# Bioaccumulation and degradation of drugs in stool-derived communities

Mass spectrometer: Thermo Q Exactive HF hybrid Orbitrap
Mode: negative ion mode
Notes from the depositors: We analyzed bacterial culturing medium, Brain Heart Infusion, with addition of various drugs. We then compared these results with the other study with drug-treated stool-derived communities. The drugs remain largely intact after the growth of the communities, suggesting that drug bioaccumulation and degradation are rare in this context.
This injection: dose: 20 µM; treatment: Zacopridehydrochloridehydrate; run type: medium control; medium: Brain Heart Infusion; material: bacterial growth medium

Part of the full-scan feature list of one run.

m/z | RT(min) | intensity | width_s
255.026 | 0.42 | 4.8e5 | 2
273.017 | 0.42 | 4.7e5 | 4
341.208 | 0.42 | 3.9e5 | 2
367.232 | 0.42 | 3.7e5 | 2
259.001 | 0.42 | 2.9e5 | 4
305.023 | 0.42 | 2.8e5 | 4
291.008 | 0.42 | 2.8e5 | 4
287.033 | 0.42 | 2.7e5 | 3
319.039 | 0.42 | 2.6e5 | 3
337.030 | 0.42 | 2.5e5 | 3
237.035 | 0.42 | 2.4e5 | 2
193.098 | 0.42 | 2.2e5 | 2
333.018 | 0.42 | 2.2e5 | 4
323.014 | 0.42 | 2.0e5 | 6
253.011 | 0.42 | 2.0e5 | 1
301.012 | 0.42 | 2.0e5 | 5
315.028 | 0.42 | 1.8e5 | 5
321.018 | 0.42 | 1.7e5 | 4
240.124 | 0.42 | 1.6e5 | 12
365.024 | 0.42 | 1.5e5 | 11
395.035 | 0.42 | 1.4e5 | 3
149.024 | 0.42 | 1.3e6 | 2
144.991 | 0.42 | 1.3e6 | 2
164.035 | 0.42 | 1.2e6 | 2
123.008 | 0.42 | 9.7e5 | 4
181.050 | 0.42 | 9.4e5 | 2
174.056 | 0.42 | 8.4e5 | 2
313.177 | 0.42 | 7.4e5 | 2
209.004 | 0.42 | 7.4e5 | 2
214.108 | 0.42 | 7.0e5 | 2
215.038 | 0.42 | 7.0e5 | 2
172.080 | 0.42 | 6.9e5 | 2
153.019 | 0.42 | 6.9e5 | 3
299.161 | 0.42 | 6.9e5 | 2
224.935 | 0.42 | 6.6e5 | 2
223.020 | 0.42 | 6.6e5 | 2
276.124 | 0.42 | 6.5e5 | 2
176.998 | 0.42 | 6.4e5 | 2
459.281 | 0.42 | 6.2e5 | 2
191.013 | 0.42 | 5.2e5 | 2
128.996 | 0.42 | 5.1e5 | 2
109.029 | 0.42 | 5.0e5 | 2
137.024 | 0.42 | 4.9e5 | 2
92.995 | 0.42 | 4.8e5 | 2
214.145 | 0.42 | 4.3e5 | 2
205.029 | 0.42 | 3.9e5 | 2
132.029 | 0.42 | 3.7e5 | 9
173.093 | 0.42 | 3.6e5 | 2
179.035 | 0.42 | 3.5e5 | 3
299.016 | 0.42 | 3.0e5 | 2
239.015 | 0.42 | 2.9e5 | 2
188.071 | 0.42 | 2.9e5 | 4
188.002 | 0.42 | 2.8e5 | 2
230.946 | 0.42 | 2.6e5 | 2
207.008 | 0.42 | 2.5e5 | 1
311.169 | 0.42 | 2.5e5 | 4
271.021 | 0.42 | 2.4e5 | 2
331.022 | 0.42 | 2.3e5 | 2
173.023 | 0.42 | 2.2e5 | 2
219.008 | 0.42 | 2.2e5 | 2
192.066 | 0.42 | 2.1e5 | 3
319.231 | 0.42 | 2.1e5 | 2
283.021 | 0.42 | 2.0e5 | 3
349.013 | 0.42 | 2.0e5 | 3
251.015 | 0.42 | 1.9e5 | 3
182.007 | 0.42 | 1.8e5 | 3
313.032 | 0.42 | 1.8e5 | 3
381.019 | 0.42 | 1.8e5 | 2
171.007 | 0.42 | 1.8e5 | 2
236.999 | 0.42 | 1.8e5 | 3
269.006 | 0.42 | 1.8e5 | 3
248.960 | 0.42 | 1.7e5 | 6
162.982 | 0.42 | 1.7e5 | 7
253.030 | 0.42 | 1.7e5 | 2
413.026 | 0.42 | 1.6e5 | 2
295.041 | 0.42 | 1.6e5 | 1
257.006 | 0.42 | 1.6e5 | 7
224.999 | 0.42 | 1.5e5 | 3
219.045 | 0.42 | 1.5e5 | 2
175.002 | 0.42 | 1.5e5 | 2
268.130 | 0.42 | 1.5e5 | 3
204.993 | 0.42 | 1.5e5 | 2
267.010 | 0.42 | 1.4e5 | 3
363.029 | 0.42 | 1.4e5 | 3
345.038 | 0.42 | 1.4e5 | 3
319.002 | 0.42 | 1.4e5 | 6
119.024 | 0.42 | 1.4e5 | 2
217.013 | 0.42 | 1.3e5 | 3
196.022 | 0.42 | 1.3e5 | 5
351.009 | 0.42 | 1.3e5 | 6
186.040 | 0.43 | 9.3e5 | 2
153.022 | 0.43 | 9.1e5 | 2
277.184 | 0.43 | 8.9e5 | 2
191.019 | 0.43 | 8.9e5 | 3
217.017 | 0.43 | 8.8e5 | 2
226.018 | 0.43 | 8.5e5 | 2
79.956 | 0.43 | 8.4e5 | 2
428.186 | 0.43 | 8.4e5 | 2
291.200 | 0.43 | 7.8e5 | 2
172.991 | 0.43 | 6.3e5 | 2
249.153 | 0.43 | 6.2e5 | 2
235.926 | 0.43 | 5.7e5 | 2
249.985 | 0.43 | 5.5e5 | 2
201.022 | 0.43 | 5.2e5 | 2
305.216 | 0.43 | 4.8e5 | 2
354.240 | 0.43 | 4.7e5 | 2
329.234 | 0.43 | 4.5e5 | 2
230.013 | 0.43 | 4.5e5 | 2
266.964 | 0.43 | 4.5e5 | 2
299.919 | 0.43 | 4.3e5 | 2
239.997 | 0.43 | 3.2e5 | 2
309.044 | 0.43 | 2.8e5 | 2
336.859 | 0.43 | 2.5e5 | 2
212.002 | 0.43 | 2.4e5 | 3
199.109 | 0.43 | 2.1e5 | 5
281.026 | 0.43 | 2.1e5 | 2
282.959 | 0.43 | 2.1e5 | 1
293.049 | 0.43 | 1.8e5 | 2
165.066 | 0.43 | 1.6e5 | 4
340.167 | 0.43 | 1.6e5 | 2
317.006 | 0.43 | 1.5e5 | 4
386.172 | 0.43 | 1.3e5 | 2
176.071 | 0.43 | 1.3e5 | 3
183.848 | 0.44 | 9.3e5 | 2
185.845 | 0.44 | 5.8e5 | 2
102.948 | 0.44 | 4.2e5 | 12
165.019 | 0.44 | 3.0e5 | 3
167.046 | 0.44 | 2.7e5 | 2
252.948 | 0.44 | 2.5e5 | 3
247.120 | 0.44 | 1.9e5 | 3
128.948 | 0.44 | 9.1e5 | 2
213.070 | 0.44 | 8.7e5 | 3
187.861 | 0.44 | 8.7e5 | 3
175.061 | 0.44 | 8.5e5 | 3
173.926 | 0.44 | 3.5e5 | 3
99.925 | 0.44 | 1.8e5 | 5
139.006 | 0.44 | 1.8e5 | 2
214.880 | 0.44 | 1.7e5 | 2
292.107 | 0.44 | 1.4e5 | 3
129.936 | 0.44 | 1.4e5 | 2
130.943 | 0.45 | 6.7e5 | 3
189.858 | 0.45 | 4.9e5 | 2
164.836 | 0.45 | 4.7e5 | 3
255.822 | 0.45 | 4.3e5 | 2
129.019 | 0.45 | 4.3e5 | 3
257.819 | 0.45 | 3.7e5 | 2
151.051 | 0.45 | 3.2e5 | 4
256.131 | 0.45 | 2.1e5 | 9
248.922 | 0.45 | 2.0e5 | 2
136.909 | 0.45 | 1.6e5 | 3
221.903 | 0.45 | 1.6e5 | 3
437.291 | 0.45 | 1.5e5 | 2
170.870 | 0.45 | 1.5e5 | 3
197.808 | 0.45 | 1.4e5 | 2
277.062 | 0.45 | 1.3e5 | 3
162.838 | 0.46 | 1.5e6 | 4
94.994 | 0.46 | 1.1e6 | 6
242.013 | 0.46 | 7.2e5 | 3
146.965 | 0.46 | 3.7e5 | 2
102.956 | 0.46 | 1.8e5 | 3
159.011 | 0.46 | 1.8e5 | 6
119.946 | 0.46 | 1.7e5 | 2
117.928 | 0.46 | 1.4e5 | 5
301.031 | 0.46 | 1.3e5 | 5
214.087 | 0.47 | 1.2e6 | 2
116.928 | 0.47 | 1.1e6 | 4
215.033 | 0.47 | 3.9e5 | 5
167.931 | 0.47 | 3.1e5 | 3
225.061 | 0.47 | 2.9e5 | 3
140.985 | 0.47 | 2.8e5 | 3
180.899 | 0.47 | 2.7e5 | 5
128.959 | 0.47 | 2.0e5 | 3
421.187 | 0.47 | 1.9e5 | 2
204.027 | 0.47 | 1.6e5 | 4
359.088 | 0.47 | 1.4e5 | 2
231.089 | 0.47 | 1.5e6 | 4
208.098 | 0.47 | 1.3e6 | 2
184.134 | 0.47 | 1.0e6 | 2
122.024 | 0.47 | 8.7e5 | 3
187.941 | 0.47 | 7.4e5 | 10
222.113 | 0.47 | 5.1e5 | 3
198.059 | 0.47 | 4.0e5 | 2
256.192 | 0.47 | 3.1e5 | 2
152.071 | 0.47 | 3.1e5 | 2
115.003 | 0.47 | 3.0e5 | 3
194.046 | 0.47 | 2.3e5 | 8
274.109 | 0.47 | 1.9e5 | 3
240.911 | 0.47 | 1.8e5 | 4
229.937 | 0.47 | 1.7e5 | 15
217.029 | 0.47 | 1.6e5 | 5
159.102 | 0.48 | 1.2e6 | 3
138.055 | 0.48 | 1.2e6 | 3
173.081 | 0.48 | 9.7e5 | 2
172.080 | 0.48 | 8.6e5 | 2
276.124 | 0.48 | 8.5e5 | 2
255.129 | 0.48 | 7.1e5 | 9
189.040 | 0.48 | 5.4e5 | 4
214.072 | 0.48 | 4.2e5 | 7
194.082 | 0.48 | 3.7e5 | 3
158.064 | 0.48 | 3.1e5 | 2
137.035 | 0.48 | 1.9e5 | 10
249.018 | 0.48 | 1.9e5 | 7
216.070 | 0.48 | 1.8e5 | 2
134.865 | 0.48 | 1.4e5 | 8
313.177 | 0.49 | 1.1e6 | 2
228.160 | 0.49 | 8.9e5 | 2
226.108 | 0.49 | 8.0e5 | 3
260.097 | 0.49 | 6.6e5 | 2
112.040 | 0.49 | 4.6e5 | 2
262.109 | 0.49 | 4.6e5 | 2
258.051 | 0.49 | 3.4e5 | 3
170.118 | 0.49 | 3.2e5 | 2
256.098 | 0.49 | 2.9e5 | 3
285.071 | 0.49 | 2.7e5 | 3
325.966 | 0.49 | 2.4e5 | 2
171.066 | 0.49 | 2.2e5 | 6
325.176 | 0.49 | 2.2e5 | 3
327.963 | 0.49 | 2.0e5 | 2
306.036 | 0.49 | 1.6e5 | 3
284.054 | 0.49 | 1.3e5 | 2
299.161 | 0.49 | 1.6e6 | 3
214.145 | 0.49 | 1.1e6 | 3
268.080 | 0.49 | 1.1e6 | 3
401.193 | 0.49 | 8.7e5 | 2
341.021 | 0.49 | 6.0e5 | 3
115.039 | 0.49 | 5.1e5 | 3
128.107 | 0.49 | 4.0e5 | 3
182.118 | 0.49 | 3.1e5 | 3
423.175 | 0.49 | 3.0e5 | 2
300.018 | 0.49 | 3.0e5 | 3
154.050 | 0.49 | 2.8e5 | 6
242.082 | 0.49 | 2.5e5 | 3
380.156 | 0.49 | 2.4e5 | 3
206.064 | 0.49 | 2.3e5 | 2
169.050 | 0.49 | 2.0e5 | 4
157.086 | 0.49 | 1.9e5 | 3
353.101 | 0.49 | 1.9e5 | 3
233.043 | 0.49 | 1.8e5 | 3
369.167 | 0.49 | 1.7e5 | 2
335.138 | 0.49 | 1.6e5 | 2
266.140 | 0.49 | 1.5e5 | 3
183.066 | 0.49 | 1.5e5 | 4
239.140 | 0.50 | 1.3e6 | 4
145.086 | 0.50 | 5.3e5 | 3
212.093 | 0.50 | 5.0e5 | 5
283.076 | 0.50 | 4.9e5 | 3
387.178 | 0.50 | 3.1e5 | 3
248.093 | 0.50 | 2.6e5 | 4
168.102 | 0.50 | 2.4e5 | 6
332.136 | 0.50 | 2.2e5 | 2
500.262 | 0.50 | 2.0e5 | 2
258.114 | 0.50 | 1.6e5 | 2
162.055 | 0.51 | 1.1e6 | 7
190.087 | 0.51 | 9.0e5 | 5
401.230 | 0.51 | 8.3e5 | 2
262.145 | 0.51 | 7.8e5 | 3
153.022 | 0.51 | 4.9e5 | 2
178.050 | 0.51 | 3.8e5 | 4
112.962 | 0.51 | 2.9e5 | 3
269.060 | 0.51 | 2.5e5 | 3
268.117 | 0.51 | 2.3e5 | 2
239.997 | 0.51 | 2.1e5 | 2
237.124 | 0.51 | 1.9e5 | 6
113.008 | 0.51 | 1.8e5 | 3
347.161 | 0.51 | 1.7e5 | 3
355.020 | 0.51 | 1.6e5 | 24
341.136 | 0.51 | 1.6e5 | 2
232.065 | 0.51 | 1.6e5 | 5
210.113 | 0.51 | 1.5e5 | 7
250.120 | 0.51 | 1.5e5 | 4
238.072 | 0.51 | 1.4e5 | 9
98.024 | 0.52 | 1.6e6 | 2
172.061 | 0.52 | 1.1e6 | 3
285.146 | 0.52 | 9.5e5 | 6
197.045 | 0.52 | 8.0e5 | 7
387.214 | 0.52 | 3.8e5 | 2
314.123 | 0.52 | 3.1e5 | 3
248.129 | 0.52 | 2.8e5 | 3
232.101 | 0.52 | 2.5e5 | 4
435.214 | 0.52 | 2.4e5 | 2
256.119 | 0.52 | 2.1e5 | 4
236.105 | 0.52 | 1.9e5 | 5
267.135 | 0.52 | 1.9e5 | 6
201.113 | 0.52 | 1.7e5 | 3
179.001 | 0.52 | 1.5e5 | 2
179.071 | 0.52 | 1.5e5 | 3
327.006 | 0.52 | 1.4e5 | 4
343.049 | 0.52 | 1.0e6 | 2
157.050 | 0.52 | 6.2e5 | 3
244.098 | 0.52 | 5.5e5 | 4
391.034 | 0.52 | 4.4e5 | 2
174.059 | 0.52 | 4.3e5 | 7
345.046 | 0.52 | 3.6e5 | 2
370.068 | 0.52 | 3.5e5 | 2
194.997 | 0.52 | 3.4e5 | 3
269.187 | 0.52 | 3.0e5 | 3
231.160 | 0.52 | 2.2e5 | 3
181.061 | 0.52 | 1.9e5 | 6
272.114 | 0.52 | 1.8e5 | 4
213.994 | 0.52 | 1.7e5 | 2
246.117 | 0.52 | 1.6e5 | 2
79.956 | 0.52 | 1.4e5 | 3
331.133 | 0.52 | 1.4e5 | 3
127.039 | 0.53 | 1.6e6 | 4
128.948 | 0.53 | 9.3e5 | 2
225.124 | 0.53 | 9.1e5 | 5
354.240 | 0.53 | 8.8e5 | 3
255.171 | 0.53 | 5.6e5 | 5
152.035 | 0.53 | 5.3e5 | 2
230.082 | 0.53 | 5.1e5 | 7
93.034 | 0.53 | 4.8e5 | 4
199.058 | 0.53 | 4.4e5 | 3
259.192 | 0.53 | 4.2e5 | 2
269.114 | 0.53 | 3.5e5 | 6
119.975 | 0.53 | 2.5e5 | 2
292.119 | 0.53 | 2.2e5 | 6
253.002 | 0.53 | 2.1e5 | 2
322.177 | 0.53 | 1.9e5 | 6
396.214 | 0.53 | 1.9e5 | 5
388.224 | 0.53 | 1.9e5 | 3
241.119 | 0.53 | 1.9e5 | 6
464.163 | 0.53 | 1.8e5 | 2
230.140 | 0.53 | 1.7e5 | 3
271.999 | 0.53 | 1.7e5 | 3
194.988 | 0.53 | 1.7e5 | 18
139.039 | 0.53 | 1.6e5 | 5
199.097 | 0.53 | 1.5e5 | 2
238.108 | 0.54 | 1.5e6 | 5
129.018 | 0.54 | 1.5e6 | 1
139.003 | 0.54 | 6.9e5 | 3
110.024 | 0.54 | 5.7e5 | 2
512.148 | 0.54 | 4.1e5 | 2
177.040 | 0.54 | 4.1e5 | 5
230.996 | 0.54 | 3.6e5 | 3
273.125 | 0.54 | 3.3e5 | 5
253.119 | 0.54 | 3.2e5 | 4
143.034 | 0.54 | 2.8e5 | 5
254.103 | 0.54 | 2.4e5 | 5
182.045 | 0.54 | 2.1e5 | 2
514.145 | 0.54 | 1.9e5 | 2
289.156 | 0.54 | 1.8e5 | 9
369.107 | 0.54 | 1.7e5 | 2
202.929 | 0.54 | 1.5e5 | 3
203.073 | 0.54 | 1.3e5 | 2
224.093 | 0.54 | 5.8e5 | 6
283.130 | 0.54 | 4.9e5 | 6
188.897 | 0.54 | 3.7e5 | 3
297.146 | 0.54 | 3.4e5 | 4
340.224 | 0.54 | 3.0e5 | 5
329.233 | 0.54 | 2.5e5 | 3
241.156 | 0.54 | 2.5e5 | 6
164.986 | 0.54 | 2.4e5 | 6
139.006 | 0.54 | 2.2e5 | 3
242.103 | 0.54 | 2.1e5 | 3
466.160 | 0.54 | 1.9e5 | 2
396.250 | 0.54 | 1.8e5 | 3
157.067 | 0.54 | 1.8e5 | 3
123.056 | 0.54 | 1.7e5 | 3
99.044 | 0.54 | 1.7e5 | 4
223.109 | 0.54 | 1.6e5 | 6
302.140 | 0.54 | 1.4e5 | 6
290.104 | 0.54 | 1.4e5 | 6
124.040 | 0.55 | 4.1e5 | 5
273.088 | 0.55 | 3.5e5 | 6
309.146 | 0.55 | 3.5e5 | 3
358.166 | 0.55 | 3.0e5 | 7
143.071 | 0.55 | 2.5e5 | 3
339.156 | 0.55 | 2.2e5 | 6
252.948 | 0.55 | 2.1e5 | 3
190.894 | 0.55 | 2.0e5 | 2
299.198 | 0.55 | 2.0e5 | 4
266.016 | 0.55 | 1.9e5 | 3
239.104 | 0.55 | 1.6e5 | 6
126.019 | 0.56 | 7.9e5 | 2
182.009 | 0.56 | 6.6e5 | 5
242.013 | 0.56 | 6.5e5 | 4
330.135 | 0.56 | 5.3e5 | 2
355.128 | 0.56 | 4.0e5 | 3
451.293 | 0.56 | 2.7e5 | 6
385.160 | 0.56 | 1.8e5 | 5
271.167 | 0.56 | 1.1e6 | 6
271.130 | 0.56 | 9.7e5 | 6
285.182 | 0.56 | 9.4e5 | 3
95.024 | 0.56 | 8.4e5 | 4
250.108 | 0.56 | 7.3e5 | 3
173.081 | 0.56 | 6.8e5 | 4
309.125 | 0.56 | 3.2e5 | 3
71.013 | 0.56 | 2.9e5 | 4
321.146 | 0.56 | 2.7e5 | 3
299.919 | 0.56 | 2.7e5 | 8
437.291 | 0.56 | 2.5e5 | 2
278.140 | 0.56 | 2.1e5 | 8
329.172 | 0.56 | 2.0e5 | 5
278.103 | 0.56 | 1.8e5 | 6
315.099 | 0.56 | 1.8e5 | 6
352.188 | 0.56 | 1.7e5 | 4
258.098 | 0.56 | 1.7e5 | 4
94.029 | 0.56 | 1.7e5 | 6
179.046 | 0.56 | 1.6e5 | 4
245.094 | 0.56 | 1.6e5 | 2
